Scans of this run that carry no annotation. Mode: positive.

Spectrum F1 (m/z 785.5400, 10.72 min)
(87.0429,38)|(445.2220,24)|(700.9680,20)|(725.4980,21)|(726.1655,21)|(739.5117,21)|(782.8626,100)|(783.2054,24)
(783.5475,52)|(783.8761,31)

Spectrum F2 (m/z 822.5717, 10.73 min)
(200.1209,7)|(803.2128,9)|(803.5554,10)|(819.0916,9)|(819.9052,14)|(820.2345,19)|(820.5693,47)|(820.9152,29)
(821.0375,9)|(822.5657,100)

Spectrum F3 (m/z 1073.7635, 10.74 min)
(81.0307,21)|(87.0427,55)|(203.1123,20)|(343.1389,21)|(533.3381,23)|(823.5316,20)|(1053.2493,25)|(1053.7080,32)
(1071.2452,21)|(1073.7592,100)

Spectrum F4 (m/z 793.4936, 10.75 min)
(131.0337,14)|(267.1761,10)|(291.1721,11)|(737.4962,11)|(747.4856,20)|(789.5457,10)|(790.8471,11)|(791.5405,33)
(791.8304,9)|(793.4927,100)

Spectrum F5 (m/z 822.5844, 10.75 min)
(87.0446,23)|(99.0762,16)|(203.1326,20)|(798.8612,15)|(818.5793,15)|(819.2556,15)|(819.9066,54)|(820.2393,38)
(820.5757,100)|(820.9100,51)

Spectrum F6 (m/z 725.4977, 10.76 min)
(81.0304,3)|(87.0434,6)|(117.0906,7)|(685.4341,15)|(686.4392,5)|(706.1567,3)|(723.1674,6)|(723.5004,13)
(723.8398,13)|(725.4955,100)

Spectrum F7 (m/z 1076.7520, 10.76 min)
(87.0441,9)|(175.1338,5)|(261.1925,4)|(1030.1349,4)|(1053.2104,6)|(1073.2516,16)|(1073.7521,19)|(1074.2648,15)
(1074.7324,9)|(1076.7443,100)

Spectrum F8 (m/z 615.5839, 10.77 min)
(87.0455,8)|(101.0706,6)|(313.2009,6)|(337.1044,7)|(444.2558,6)|(527.3481,6)|(572.9576,8)|(573.3641,12)
(612.3942,11)|(615.5807,100)

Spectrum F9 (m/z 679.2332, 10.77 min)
(226.9529,4)|(337.1065,50)|(338.1079,6)|(365.1366,100)|(366.1416,12)|(551.3364,4)|(607.3884,4)|(675.9487,7)
(677.4095,36)

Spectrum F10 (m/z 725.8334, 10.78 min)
(87.0445,4)|(117.0890,3)|(247.8285,4)|(685.4361,12)|(686.4356,4)|(723.1658,8)|(723.4948,9)|(723.8419,14)
(724.1818,13)|(725.8336,100)

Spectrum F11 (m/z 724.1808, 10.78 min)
(87.0446,49)|(117.0924,57)|(200.1208,25)|(438.2925,26)|(496.3255,30)|(554.3779,28)|(679.4561,35)|(685.4390,100)
(686.4377,42)|(724.1765,86)

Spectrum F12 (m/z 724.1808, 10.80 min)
(87.0449,75)|(117.0907,92)|(267.1811,60)|(325.2181,55)|(409.2657,33)|(679.4598,45)|(685.4325,100)|(686.4440,50)
(720.5026,37)|(724.1709,89)

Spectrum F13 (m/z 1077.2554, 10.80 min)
(87.0430,11)|(117.0914,6)|(203.1227,5)|(1073.2655,7)|(1074.2604,17)|(1074.7789,16)|(1075.2765,6)|(1075.5564,5)
(1075.7306,62)|(1077.2523,100)

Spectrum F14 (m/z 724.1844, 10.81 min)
(81.0307,44)|(117.0922,57)|(233.1756,39)|(325.2206,47)|(331.2288,41)|(505.3284,40)|(685.4374,92)|(720.4999,49)
(721.5148,47)|(724.1860,100)

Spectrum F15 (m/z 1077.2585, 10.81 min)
(679.4635,4)|(989.1617,3)|(1052.7200,3)|(1073.2689,4)|(1073.7371,8)|(1074.2678,8)|(1074.7655,12)|(1075.2808,7)
(1075.7319,31)|(1077.2516,100)

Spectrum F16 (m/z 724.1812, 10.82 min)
(87.0434,39)|(99.0798,37)|(117.0907,53)|(175.1341,41)|(233.1751,37)|(305.8753,41)|(679.4606,45)|(685.4346,91)
(686.4469,56)|(724.1802,100)

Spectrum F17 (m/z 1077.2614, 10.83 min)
(87.0430,4)|(725.4968,3)|(951.6841,3)|(1073.2590,6)|(1073.8096,3)|(1074.2648,15)|(1074.7562,11)|(1075.2657,8)
(1075.7283,33)|(1077.2540,100)

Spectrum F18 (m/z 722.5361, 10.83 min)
(87.0429,54)|(117.0918,100)|(175.1327,77)|(305.8721,59)|(409.2696,84)|(438.2890,65)|(467.3068,57)|(505.3363,53)
(679.4529,53)|(685.4357,99)

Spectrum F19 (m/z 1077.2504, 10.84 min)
(117.0935,3)|(679.4625,3)|(853.6078,3)|(1072.8164,3)|(1073.7446,4)|(1074.2668,10)|(1074.7716,13)|(1075.2797,9)
(1075.7288,24)|(1077.2534,100)

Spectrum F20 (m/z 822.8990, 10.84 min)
(117.0882,14)|(685.4442,14)|(802.8885,17)|(819.9033,16)|(820.2380,20)|(820.5665,57)|(820.9184,29)|(821.0511,22)
(821.2585,24)|(822.9021,100)

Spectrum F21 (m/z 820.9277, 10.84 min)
(99.0798,51)|(233.1787,51)|(325.2032,40)|(554.3661,43)|(785.5230,40)|(786.0202,57)|(795.5477,43)|(802.8971,56)
(818.5734,56)|(820.9204,100)

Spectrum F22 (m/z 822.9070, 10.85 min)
(87.0441,13)|(226.9458,10)|(325.2206,8)|(337.1061,9)|(820.2394,20)|(820.5708,47)|(820.9224,36)|(821.0733,9)
(821.2485,18)|(822.9044,100)

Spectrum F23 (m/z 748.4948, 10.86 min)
(226.9543,21)|(615.5758,20)|(725.4991,54)|(725.8296,100)|(726.1696,76)|(744.5099,48)|(744.8356,51)|(745.1774,90)
(745.5008,25)|(748.4913,24)

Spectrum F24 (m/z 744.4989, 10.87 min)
(87.0443,31)|(337.1071,15)|(725.4986,56)|(725.8375,61)|(726.1677,15)|(726.5001,18)|(742.5072,18)|(742.8320,15)
(742.8776,14)|(744.5021,100)

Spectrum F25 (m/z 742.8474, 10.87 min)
(81.0301,100)|(87.0440,78)|(162.9967,51)|(226.9512,84)|(725.5040,65)|(725.8317,53)|(727.9852,49)|(740.5169,67)
(740.8785,59)|(742.8557,93)

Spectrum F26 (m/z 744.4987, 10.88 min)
(87.0434,26)|(157.1234,11)|(200.1225,12)|(725.5028,36)|(725.8389,41)|(726.1634,27)|(741.1940,12)|(742.5197,31)
(742.8422,35)|(744.4975,100)

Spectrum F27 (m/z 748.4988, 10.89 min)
(117.0893,23)|(725.4970,95)|(725.8318,98)|(726.1573,51)|(726.4911,39)|(744.5093,53)|(744.8366,92)|(745.1688,100)
(745.5090,76)|(748.5071,27)

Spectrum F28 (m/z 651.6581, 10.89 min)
(337.1049,100)|(338.1080,13)|(648.4478,14)|(649.4462,5)

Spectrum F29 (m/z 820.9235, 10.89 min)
(215.1457,22)|(467.3152,53)|(564.3842,23)|(615.5820,45)|(685.4235,22)|(725.8386,31)|(787.0525,26)|(817.5542,32)
(819.2625,27)|(820.9166,100)

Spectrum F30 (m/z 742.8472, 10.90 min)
(81.0346,17)|(87.0440,45)|(200.1192,36)|(203.1276,23)|(725.5029,66)|(725.8325,21)|(739.8209,17)|(740.8441,32)
(741.2043,16)|(742.8422,100)

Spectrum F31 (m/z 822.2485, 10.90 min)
(159.1389,24)|(438.3017,26)|(447.2896,30)|(554.8848,22)|(803.2330,25)|(818.5904,42)|(819.2761,27)|(819.9044,26)
(820.2288,30)|(820.5900,100)

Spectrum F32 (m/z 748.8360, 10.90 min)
(615.5708,23)|(725.4980,52)|(725.8373,100)|(726.1751,67)|(726.5355,18)|(729.1608,14)|(744.8375,56)|(745.1714,65)
(745.5043,46)|(745.8384,20)

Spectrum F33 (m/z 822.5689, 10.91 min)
(389.2685,7)|(467.3112,8)|(467.8129,8)|(496.3364,7)|(819.8949,8)|(820.2443,8)|(820.5955,12)|(820.9196,18)
(821.0634,8)|(822.5726,100)

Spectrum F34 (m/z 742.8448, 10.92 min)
(87.0438,19)|(90.9788,15)|(145.0844,21)|(316.2094,15)|(619.4082,16)|(725.4973,49)|(726.1708,21)|(738.9837,16)
(739.4858,16)|(742.8514,100)

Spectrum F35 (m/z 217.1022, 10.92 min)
(80.9485,17)|(90.9770,4)|(150.9992,5)|(173.0810,4)|(174.1239,4)|(217.1044,100)

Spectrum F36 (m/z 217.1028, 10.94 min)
(80.9482,21)|(90.9693,16)|(130.9681,4)|(133.9293,4)|(158.9715,6)|(175.1225,7)|(217.1049,100)

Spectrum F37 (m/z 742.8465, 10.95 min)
(81.0309,18)|(87.0439,41)|(88.0466,14)|(203.1292,20)|(725.4998,27)|(725.8273,17)|(728.8112,20)|(740.2236,15)
(741.1829,22)|(742.8438,100)

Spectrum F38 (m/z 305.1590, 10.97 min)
(90.9780,7)|(91.0545,4)|(212.2356,5)|(231.0893,4)|(246.7655,5)|(303.1369,3)|(303.1672,3)|(303.1928,3)
(303.2255,3)|(305.1565,100)

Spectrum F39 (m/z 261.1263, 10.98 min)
(90.9758,100)|(91.9662,27)|(191.8992,40)

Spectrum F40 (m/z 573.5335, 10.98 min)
(163.0017,11)|(184.8883,15)|(193.9245,11)|(298.9821,12)|(336.9205,12)|(337.1070,29)|(338.1143,10)|(570.3129,13)
(570.7126,14)|(573.5356,100)

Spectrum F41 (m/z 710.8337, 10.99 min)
(117.0877,14)|(166.1376,13)|(337.0943,15)|(365.1353,100)|(366.1398,34)|(485.3226,14)|(706.8135,13)|(707.4543,27)
(707.4935,17)|(709.1353,15)

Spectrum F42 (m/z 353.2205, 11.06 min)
(124.0882,12)|(148.0872,16)|(230.0907,5)|(230.1386,100)|(231.1435,14)|(290.8906,7)

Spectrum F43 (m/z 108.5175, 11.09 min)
(86.0062,11)|(87.0039,100)|(90.9034,18)|(90.9473,15)|(95.0133,22)|(96.0099,92)|(98.9515,8)|(99.0131,32)
(99.9465,23)|(106.0157,12)

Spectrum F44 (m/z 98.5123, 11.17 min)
(78.0007,6)|(86.0083,15)|(87.0041,100)|(90.9483,17)|(96.0097,92)|(97.0098,20)

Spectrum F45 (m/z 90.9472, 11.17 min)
(77.9976,24)|(78.9967,24)|(79.0173,9)|(79.9979,11)|(83.9456,8)|(87.0038,100)|(88.0047,75)|(89.0027,24)
(90.9490,23)

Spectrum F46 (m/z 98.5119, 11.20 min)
(77.9987,8)|(86.0047,8)|(87.0043,59)|(90.9479,12)|(92.9059,5)|(96.0097,100)|(97.0071,6)

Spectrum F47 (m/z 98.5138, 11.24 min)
(77.9975,11)|(86.0074,5)|(87.0042,81)|(88.0142,8)|(88.9503,5)|(89.9993,4)|(90.9468,6)|(96.0095,100)
(97.0106,4)

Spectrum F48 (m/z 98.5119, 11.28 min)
(87.0041,70)|(87.0661,4)|(88.0041,6)|(96.0090,100)|(97.0090,15)

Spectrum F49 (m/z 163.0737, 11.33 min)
(98.1068,8)|(105.0353,46)|(107.0699,10)|(128.9607,7)|(131.9745,7)|(132.0031,6)|(134.9834,8)|(135.9701,7)
(159.9794,7)|(163.0764,100)

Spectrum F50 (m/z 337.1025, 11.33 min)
(98.9824,5)|(188.9256,4)|(273.8619,3)|(285.8852,3)|(291.8764,4)|(312.8354,5)|(330.8435,32)|(331.8492,3)
(332.7775,4)|(337.1054,100)

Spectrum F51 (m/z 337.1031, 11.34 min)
(98.9846,5)|(143.1018,1)|(249.8788,1)|(250.8794,4)|(285.8990,1)|(311.0510,1)|(312.8334,4)|(317.8965,2)
(330.8481,18)|(337.1042,100)

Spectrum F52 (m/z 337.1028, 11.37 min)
(98.9848,5)|(294.8253,1)|(295.8903,2)|(307.6884,1)|(312.8344,5)|(314.8795,1)|(315.9264,1)|(325.8931,1)
(330.8505,11)|(337.1057,100)

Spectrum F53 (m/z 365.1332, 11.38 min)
(144.9944,5)|(159.9662,4)|(208.8663,4)|(243.1077,4)|(300.8870,7)|(316.8617,4)|(322.0507,5)|(328.1930,6)
(348.7585,4)|(365.1355,100)

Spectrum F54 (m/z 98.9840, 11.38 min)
(86.0077,1)|(87.0039,31)|(88.0054,4)|(90.9450,2)|(93.0405,3)|(96.0073,8)|(97.0088,8)|(98.9839,100)

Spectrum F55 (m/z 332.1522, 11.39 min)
(105.0342,8)|(149.0352,4)|(149.0596,100)|(150.0647,11)|(268.8966,11)

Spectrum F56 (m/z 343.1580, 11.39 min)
(105.0328,33)|(133.9621,7)|(140.1147,4)|(163.0747,100)|(164.0787,7)|(190.7796,5)|(296.8724,10)|(298.8962,7)
(318.8884,5)|(328.3825,5)

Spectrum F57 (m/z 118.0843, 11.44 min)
(76.9341,10)|(94.9421,17)|(118.0862,100)

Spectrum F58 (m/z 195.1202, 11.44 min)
(113.9399,17)|(118.9209,13)|(149.9637,8)|(154.9389,8)|(170.9153,64)|(170.9820,10)|(172.9517,32)|(180.9111,10)
(181.9604,10)|(188.9242,100)

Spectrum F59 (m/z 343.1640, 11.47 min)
(105.0323,26)|(118.9198,8)|(163.0765,100)|(164.0802,21)|(172.9550,7)|(277.7259,4)|(290.9360,4)|(315.3546,5)
(336.8506,5)|(340.8712,5)

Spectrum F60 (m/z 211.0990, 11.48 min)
(84.9581,9)|(105.0316,26)|(121.0696,11)|(123.0430,16)|(149.0597,100)|(150.0647,9)|(151.9128,8)|(170.9124,23)
(188.9200,10)|(205.9305,11)

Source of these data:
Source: Homo sapiens
Instrument: maXis
Preparation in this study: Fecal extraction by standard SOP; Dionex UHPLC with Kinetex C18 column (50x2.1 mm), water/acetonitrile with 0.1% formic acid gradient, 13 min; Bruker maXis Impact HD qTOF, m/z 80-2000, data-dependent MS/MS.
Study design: Stool samples from people who do or do not consume fermented foods were analysed by untargeted LC-MS/MS to find metabolites linked to fermented food consumption. Samples come from a 4-week longitudinal cohort.
This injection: material: feces
Project: Danone fermentation study
